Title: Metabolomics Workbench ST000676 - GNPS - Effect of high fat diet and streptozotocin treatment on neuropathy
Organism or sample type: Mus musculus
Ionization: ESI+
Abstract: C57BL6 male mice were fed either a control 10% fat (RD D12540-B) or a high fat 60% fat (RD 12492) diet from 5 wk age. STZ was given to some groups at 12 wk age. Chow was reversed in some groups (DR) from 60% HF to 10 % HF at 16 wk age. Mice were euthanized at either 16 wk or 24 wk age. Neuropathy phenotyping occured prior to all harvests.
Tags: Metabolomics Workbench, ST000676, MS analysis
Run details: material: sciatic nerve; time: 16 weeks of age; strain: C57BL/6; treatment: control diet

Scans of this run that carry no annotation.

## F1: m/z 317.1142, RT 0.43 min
strong (>30%): 136.939 218.942 317.113
medium (5-30%): 234.916

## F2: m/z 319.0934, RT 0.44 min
strong (>30%): 319.095
medium (5-30%): 138.937 136.939 220.940 236.914 218.941
weak (<5%): 274.911 234.915 94.929 220.899

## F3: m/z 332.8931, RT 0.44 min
strong (>30%): 136.939 234.917 332.893
weak (<5%): 251.045

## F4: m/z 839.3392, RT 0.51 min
strong (>30%): 453.166 425.135
medium (5-30%): 839.338

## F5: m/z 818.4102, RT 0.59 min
strong (>30%): 415.210 432.237 818.408
medium (5-30%): 387.179 404.205 119.085 281.135
weak (<5%): 135.080 267.121 397.199

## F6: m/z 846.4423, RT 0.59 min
strong (>30%): 415.209 432.236
medium (5-30%): 846.437 119.085 281.137 135.080 397.199
weak (<5%): 295.117 413.893 430.866

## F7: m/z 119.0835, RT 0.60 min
strong (>30%): 119.087 91.056
medium (5-30%): 77.041 103.055 104.064 117.069 78.050 65.041 115.055 79.057

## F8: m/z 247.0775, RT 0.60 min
strong (>30%): 247.081 91.057
medium (5-30%): 155.015 133.066 230.155
weak (<5%): 97.068 107.085 105.074 230.104 65.042

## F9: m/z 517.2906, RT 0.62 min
strong (>30%): 102.129 517.285
medium (5-30%): 103.132 103.088 415.207
weak (<5%): 416.207 457.149 119.083 101.110 416.230

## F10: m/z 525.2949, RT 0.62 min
strong (>30%): 525.295 111.092
medium (5-30%): 415.208
weak (<5%): 111.057 119.087 301.141 440.206 437.194 490.215

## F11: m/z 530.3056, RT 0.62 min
strong (>30%): 116.144 513.365 530.299 415.260
medium (5-30%): 177.110 133.086 115.091 417.219 116.106 470.163

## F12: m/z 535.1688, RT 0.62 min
strong (>30%): 453.169
medium (5-30%): 535.166
weak (<5%): 437.190 401.079 377.173 491.106
